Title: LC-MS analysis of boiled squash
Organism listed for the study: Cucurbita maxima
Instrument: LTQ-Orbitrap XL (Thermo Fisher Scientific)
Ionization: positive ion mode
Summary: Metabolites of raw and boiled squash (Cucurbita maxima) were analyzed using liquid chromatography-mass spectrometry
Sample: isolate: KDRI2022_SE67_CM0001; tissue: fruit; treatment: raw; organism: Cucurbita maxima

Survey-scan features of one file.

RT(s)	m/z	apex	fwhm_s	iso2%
768	130.086	2.2e5	10	-
768	297.048	1.1e5	19	-
768	434.177	1.0e5	7	-
769	329.056	1.7e5	16	-
769	281.074	1.6e5	16	-
769	939.458	1.5e5	20	-
769	867.366	1.2e5	16	-
769	260.089	9.0e4	12	-
770	102.091	3.0e5	13	-
770	206.102	1.9e5	9	-
770	932.312	8.1e4	9	-
772	356.137	8.9e4	9	-
772	174.124	7.9e4	7	-
772	132.066	7.4e4	7	-
775	207.044	1.3e5	7	-
776	132.098	4.4e5	11	6
778	292.139	2.7e5	14	-
778	456.207	2.3e5	8	-
778	138.091	2.2e5	8	-
778	390.212	2.1e5	7	-
778	434.202	1.8e5	10	-
778	423.233	1.0e5	8	-
778	121.065	9.9e4	10	-
779	707.273	2.4e5	11	-
779	384.233	1.4e5	10	-
779	1232.791	9.5e4	10	-
780	478.228	3.8e5	10	-
780	1246.410	2.5e5	6	-
780	668.262	2.1e5	9	-
780	1017.983	1.6e5	8	-
780	762.268	1.4e5	7	-
780	438.123	1.4e5	10	-
780	546.276	1.0e5	13	-
780	539.275	9.8e4	7	-
780	693.082	8.3e4	8	-
780	692.220	7.8e4	6	-
782	578.194	4.3e5	11	-
782	233.149	3.5e5	9	-
782	471.245	1.6e5	10	-
783	529.207	5.8e5	6	-
783	237.087	4.2e5	9	-
783	527.231	3.2e5	9	-
783	280.088	1.6e5	9	-
783	272.101	1.2e5	6	-
783	406.148	9.7e4	7	-
783	289.068	8.1e4	12	-
783	559.169	7.7e4	6	-
783	872.268	7.3e4	6	-
785	446.152	5.9e5	6	-
785	273.094	1.3e5	10	-
785	626.266	1.1e5	10	-
785	369.116	8.6e4	10	-
785	699.233	7.3e4	8	-
786	296.170	6.2e5	15	5
786	472.239	4.9e5	8	-
786	152.057	3.6e5	6	-
786	252.109	3.3e5	6	-
786	756.278	1.2e5	9	-
786	466.192	9.6e4	8	-
786	588.229	8.5e4	9	-
786	512.197	8.4e4	6	-
786	548.183	7.5e4	8	-
788	474.160	2.2e5	6	-
788	606.189	1.3e5	6	-
788	191.103	1.2e5	6	-
788	400.182	8.0e4	6	-
788	421.113	7.9e4	6	-
788	379.100	7.6e4	8	-
788	363.126	7.3e4	8	-
788	439.123	7.2e4	6	-
789	386.202	5.3e5	8	-
789	295.102	1.2e5	8	-
791	267.097	2.8e5	6	-
791	259.129	1.6e5	8	-
793	261.144	8.2e4	9	-
793	249.144	7.8e4	11	-
794	233.113	4.7e5	9	14
794	130.086	2.2e5	11	-
794	190.071	1.7e5	9	-
794	186.076	1.6e5	9	-
794	278.171	1.3e5	11	-
794	238.130	7.8e4	6	-
794	439.139	7.6e4	8	-
796	504.192	2.8e5	9	-
796	255.095	1.9e5	8	-
796	406.148	1.3e5	8	-
796	580.260	9.9e4	6	-
796	270.148	8.2e4	19	-
796	328.139	7.9e4	9	-
796	457.149	7.8e4	21	-
796	298.192	7.5e4	8	-
796	624.250	7.2e4	6	-
797	127.039	3.5e5	21	-
797	323.092	3.3e5	19	-
797	217.107	3.2e5	9	-
797	280.088	2.2e5	9	-
797	272.101	2.2e5	18	-
797	398.162	2.1e5	8	-
797	360.047	1.7e5	19	-
797	166.554	1.7e5	21	-
797	559.168	1.3e5	8	-
797	566.163	1.0e5	8	-
799	351.041	1.0e5	11	-
799	189.123	9.2e4	6	-
800	383.145	3.4e5	8	-
800	416.155	2.1e5	6	-
800	302.123	8.1e4	8	-
802	268.139	2.2e5	31	-
802	235.175	9.0e4	37	-
802	344.134	7.7e4	8	-
804	371.145	6.0e5	15	-
804	216.087	1.3e5	9	-
805	415.181	5.5e5	8	-
805	277.086	3.8e5	21	-
805	406.148	2.2e5	8	-
805	174.541	2.0e5	21	-
805	398.162	1.9e5	8	-
805	566.163	1.2e5	8	-
805	353.053	1.1e5	19	-
805	325.113	9.8e4	8	-
807	527.231	5.4e5	8	-
807	199.096	1.8e5	8	-
807	343.196	1.8e5	8	-
807	532.208	1.7e5	6	-
807	524.222	1.6e5	5	-
807	253.123	1.0e5	13	-
807	549.213	9.1e4	8	-
807	169.086	8.5e4	10	-
807	268.104	8.1e4	8	-
807	361.047	7.8e4	19	-
807	563.254	7.6e4	10	-
807	587.212	7.6e4	8	-
807	297.092	7.6e4	21	-
808	282.155	1.9e5	13	-
808	460.202	1.6e5	8	-
812	538.127	2.7e5	9	-
812	293.123	2.0e5	15	-
812	196.154	1.2e5	101	-
812	446.177	1.1e5	9	-
814	314.144	5.9e5	9	-
814	221.092	4.1e5	9	-
814	311.127	3.4e5	9	-
814	358.171	3.0e5	9	-
814	376.160	1.7e5	9	-
814	428.212	1.5e5	9	-
814	386.202	1.3e5	9	-
814	297.118	1.3e5	9	-
814	473.180	1.1e5	7	-
814	580.206	9.6e4	12	-
814	203.081	9.4e4	9	-
814	400.181	8.1e4	9	-
814	181.064	8.0e4	9	-
814	490.213	7.7e4	22	-
815	342.176	1.8e5	9	-
815	250.050	1.5e5	45	-
815	188.092	1.5e5	14	-
815	322.128	1.1e5	9	-
815	194.117	9.3e4	19	-
815	235.174	8.2e4	40	-
817	174.055	1.4e5	8	-
820	364.160	6.1e5	8	-
820	355.160	5.0e5	7	-
820	206.102	4.2e5	8	-
820	309.118	4.2e5	7	17
820	400.217	3.1e5	7	-
820	402.197	2.6e5	10	-
820	392.191	2.1e5	8	-
820	407.152	2.1e5	8	-
820	298.149	1.2e5	8	-
820	129.055	1.1e5	7	-
820	423.126	9.3e4	7	-
820	377.142	9.1e4	8	-
820	379.118	9.1e4	7	-
820	273.097	9.0e4	7	-
820	147.065	8.3e4	7	-
820	326.181	8.1e4	10	-
820	369.115	7.9e4	8	-
824	429.187	2.4e5	7	-
824	252.109	1.5e5	7	-
824	176.032	8.9e4	85	-
825	312.202	2.8e5	9	-
825	310.186	2.7e5	7	-
825	267.144	2.2e5	10	-
825	212.092	1.6e5	7	-
825	383.145	9.1e4	10	-
827	540.143	4.2e5	9	7
827	102.091	3.2e5	109	-
827	545.108	1.1e5	9	-
827	248.076	1.0e5	10	-
829	930.288	5.7e5	7	12
829	479.116	1.9e5	9	-
829	1038.479	1.9e5	9	-
829	107.049	1.6e5	7	-
829	527.098	1.3e5	9	-
829	913.261	1.3e5	7	-
829	220.118	1.3e5	10	-
829	495.090	1.0e5	9	-
829	1065.408	9.4e4	9	-
829	784.287	9.0e4	7	-
829	293.134	7.6e4	9	-
